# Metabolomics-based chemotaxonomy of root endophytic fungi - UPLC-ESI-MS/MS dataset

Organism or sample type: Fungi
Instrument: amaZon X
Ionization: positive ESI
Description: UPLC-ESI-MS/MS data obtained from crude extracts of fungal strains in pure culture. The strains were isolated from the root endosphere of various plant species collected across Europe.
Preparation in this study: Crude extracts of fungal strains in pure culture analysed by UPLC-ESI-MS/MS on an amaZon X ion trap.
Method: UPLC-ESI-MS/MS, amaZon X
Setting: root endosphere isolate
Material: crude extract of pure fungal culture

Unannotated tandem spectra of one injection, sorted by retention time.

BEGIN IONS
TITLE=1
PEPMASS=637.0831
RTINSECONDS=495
362.2875 9
582.3500 20
583.3426 12
584.4177 4
600.3458 54
601.3268 25
602.3406 7
605.4193 12
606.3810 6
617.3642 8
618.3575 100
619.3416 47
620.3032 15
635.3777 12
END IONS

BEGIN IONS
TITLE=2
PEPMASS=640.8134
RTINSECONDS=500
568.3773 8
569.4531 4
586.4125 30
587.3774 12
588.3898 16
589.4199 4
604.4305 62
605.4233 34
606.3539 36
607.3479 10
621.5391 6
622.4562 64
623.3708 100
624.3419 32
END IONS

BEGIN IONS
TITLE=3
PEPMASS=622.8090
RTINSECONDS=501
350.2536 13
552.3735 8
568.3989 7
570.4077 33
571.4019 10
585.4290 12
586.4403 18
587.4106 22
588.3881 50
589.3783 7
603.4406 32
604.4182 58
605.3664 100
606.3320 37
END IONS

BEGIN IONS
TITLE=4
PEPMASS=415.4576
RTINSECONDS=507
117.1146 3
119.1034 100
127.0662 7
133.0779 20
151.1207 5
247.0559 7
248.0789 3
259.0684 5
277.0795 8
279.0323 5
295.0575 42
295.9671 5
397.1727 16
398.1317 3
END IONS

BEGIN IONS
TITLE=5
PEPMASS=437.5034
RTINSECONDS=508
239.0530 4
243.0723 9
303.0706 100
304.0765 14
364.9904 5
403.1616 6
407.1164 9
408.0222 5
418.2257 5
419.0218 5
419.2953 12
420.1559 5
421.2485 7
428.0217 7
END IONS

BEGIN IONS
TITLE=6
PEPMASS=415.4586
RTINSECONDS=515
117.1032 3
119.1299 100
120.1588 6
127.0839 12
133.1082 17
151.0809 5
247.0114 5
259.0007 5
277.0228 13
279.0999 3
295.0626 51
295.8603 3
397.1563 21
398.1600 8
END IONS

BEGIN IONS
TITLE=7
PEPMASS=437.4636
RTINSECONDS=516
173.1269 29
231.0970 14
299.1388 13
303.0576 100
304.0866 19
323.1248 18
341.2693 21
401.2427 18
407.1820 17
411.2077 15
418.2752 18
419.2141 83
420.1754 29
421.2489 64
END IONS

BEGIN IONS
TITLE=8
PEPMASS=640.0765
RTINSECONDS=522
568.3867 5
569.3960 2
584.3710 7
585.3633 4
586.4080 15
587.4006 7
602.3839 22
603.3911 10
604.3925 63
605.3867 25
620.3849 100
621.3618 46
622.3415 53
623.3985 20
END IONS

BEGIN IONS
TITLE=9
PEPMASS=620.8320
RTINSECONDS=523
392.2473 2
566.4060 3
567.3694 4
568.3799 5
583.3182 3
584.3577 16
585.3730 18
586.3560 13
589.3929 3
601.3439 15
602.3610 100
603.3529 58
604.2980 42
605.3192 5
END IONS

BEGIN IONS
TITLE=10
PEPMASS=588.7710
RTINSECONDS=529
330.2842 1
464.4066 1
518.3226 1
534.3810 20
535.3691 7
536.3578 3
552.4030 51
553.3866 20
554.3910 6
569.3887 2
570.3826 100
571.3282 38
572.3739 9
END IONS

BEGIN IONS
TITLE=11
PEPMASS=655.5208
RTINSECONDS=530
602.3590 17
603.3218 6
603.9940 2
606.5844 2
618.4188 6
619.3763 12
620.3315 50
620.9146 3
621.4296 26
636.3980 12
637.3545 100
638.3659 67
638.8788 3
639.3194 9
END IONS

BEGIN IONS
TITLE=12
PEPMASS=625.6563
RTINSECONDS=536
554.3945 9
555.3595 2
571.3842 3
572.3887 28
573.4392 13
588.3531 2
589.4406 23
590.3796 41
591.3356 14
592.3287 2
606.4874 5
607.3926 100
608.3654 52
609.3553 14
END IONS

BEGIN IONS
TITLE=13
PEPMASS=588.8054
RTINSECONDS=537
431.4422 2
500.3199 2
505.1124 3
534.3771 12
535.4023 6
551.4573 1
552.3885 45
553.3839 15
554.3313 9
569.3926 16
570.3615 100
571.3516 35
572.3779 24
575.1785 2
END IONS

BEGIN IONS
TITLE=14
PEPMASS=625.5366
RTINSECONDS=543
554.3123 6
555.3731 7
572.3952 28
573.4220 12
588.3842 16
589.3927 25
590.3718 43
591.3735 13
593.3168 6
594.4120 10
605.3940 19
606.3926 44
607.3708 100
608.3351 49
END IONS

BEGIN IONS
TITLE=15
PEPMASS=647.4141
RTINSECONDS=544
372.1784 24
373.2468 21
374.1723 19
389.3001 14
391.1743 13
615.3392 23
617.3456 100
618.3184 59
619.3865 13
628.2859 40
629.3117 41
630.2646 41
631.1643 22
645.3676 33
END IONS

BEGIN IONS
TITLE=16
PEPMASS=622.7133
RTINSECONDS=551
364.2589 4
567.3567 5
568.3503 7
569.3655 7
570.3754 16
585.3936 21
586.4067 26
587.3730 18
588.3862 25
589.3607 4
603.4020 65
604.3586 100
605.3484 74
606.3726 44
END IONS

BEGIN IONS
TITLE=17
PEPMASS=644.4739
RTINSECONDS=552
371.2697 24
372.1799 10
373.2073 24
388.1894 11
389.1483 12
607.4138 22
608.3817 22
613.2305 11
615.3387 93
616.3810 38
625.3590 100
626.3817 54
627.2587 35
628.2761 26
END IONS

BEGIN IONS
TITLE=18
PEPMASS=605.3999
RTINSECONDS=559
332.3226 9
550.3546 8
551.3790 6
552.3582 10
567.3772 15
568.3504 24
569.4298 19
570.3749 43
571.3855 15
585.3560 62
586.3434 76
587.3691 61
588.3424 100
589.3345 17
END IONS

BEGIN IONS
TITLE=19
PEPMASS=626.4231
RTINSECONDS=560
556.4597 16
570.5056 3
573.4503 5
574.4471 49
588.4470 12
589.3844 7
590.3967 4
591.4738 32
592.3875 59
606.4794 48
607.4132 21
608.4363 10
609.4097 100
610.3462 10
END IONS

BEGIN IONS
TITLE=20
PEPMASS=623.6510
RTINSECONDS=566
369.0981 9
423.1503 21
424.1971 6
477.1956 7
495.2310 10
551.1779 16
569.1821 13
570.3568 16
588.3399 33
589.3915 14
604.4263 7
605.4299 13
606.3403 100
607.3430 29
END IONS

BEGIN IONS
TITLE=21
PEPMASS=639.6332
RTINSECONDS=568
568.3555 6
569.3776 6
574.3466 6
585.3428 7
586.3992 43
587.3457 9
592.4615 8
603.3772 26
604.3285 62
605.4326 25
620.3704 29
621.3986 100
622.3876 75
623.2701 14
END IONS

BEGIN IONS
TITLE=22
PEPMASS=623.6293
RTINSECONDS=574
423.2315 13
424.1578 5
477.2149 6
569.3268 14
570.3634 11
586.3501 30
587.3407 15
588.3496 52
589.3285 17
603.3760 7
604.4059 70
605.3533 100
606.3307 99
607.4161 7
END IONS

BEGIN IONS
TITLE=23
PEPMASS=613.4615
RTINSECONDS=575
543.4644 1
560.3987 20
561.3938 12
562.2856 2
576.3458 3
577.4272 13
578.4095 54
579.4139 19
593.4404 2
594.3496 7
595.4158 100
596.3865 52
597.3571 7
597.8369 1
END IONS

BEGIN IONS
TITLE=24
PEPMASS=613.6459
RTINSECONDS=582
332.1664 5
335.1531 4
501.7737 5
553.1929 4
560.3500 15
561.3876 10
576.3138 9
577.3289 16
578.3883 47
579.3309 22
594.4179 26
595.4012 100
596.4112 55
597.3031 11
END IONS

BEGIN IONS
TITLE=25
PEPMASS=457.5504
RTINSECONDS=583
375.1933 17
397.2268 19
398.3481 15
399.3252 15
410.0186 13
411.1483 21
413.2694 16
421.2562 31
423.2265 20
438.3145 21
439.2549 100
439.9320 15
440.2953 35
441.1863 72
END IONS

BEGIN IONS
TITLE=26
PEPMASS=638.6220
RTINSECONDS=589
532.2189 1
551.3002 1
584.3951 6
585.4151 3
586.3121 1
586.4980 1
601.3358 1
602.3820 24
603.3613 10
604.4138 6
619.4570 6
620.3806 100
621.3324 38
622.3736 7
END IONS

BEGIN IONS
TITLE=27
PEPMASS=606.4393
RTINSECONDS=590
551.4144 3
552.3502 6
553.3290 2
554.3633 4
569.3738 7
570.3423 27
570.6562 2
571.3950 12
572.3721 16
586.3641 2
587.3826 33
588.3552 100
589.4043 48
590.3342 21
END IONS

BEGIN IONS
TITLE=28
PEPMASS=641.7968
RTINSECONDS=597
570.4147 9
571.4861 5
587.4642 2
588.4283 28
589.4099 16
590.4935 2
605.5267 17
606.4064 60
607.4043 19
608.4096 4
623.4228 100
624.3757 47
625.0433 2
625.4174 6
END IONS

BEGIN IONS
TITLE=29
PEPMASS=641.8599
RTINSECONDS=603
570.4661 7
571.4159 3
587.2764 2
587.4767 1
588.4208 31
589.4004 15
590.3928 3
605.4582 15
606.4264 50
607.4194 18
608.4794 3
623.4510 100
624.3875 37
625.3716 8
END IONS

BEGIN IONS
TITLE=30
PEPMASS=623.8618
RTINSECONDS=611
570.4495 29
571.4243 12
572.4097 5
586.3839 21
587.4552 18
588.3918 63
589.4264 29
590.4021 12
603.4572 19
604.4115 83
605.3950 88
606.3832 100
607.3533 39
608.3613 6
END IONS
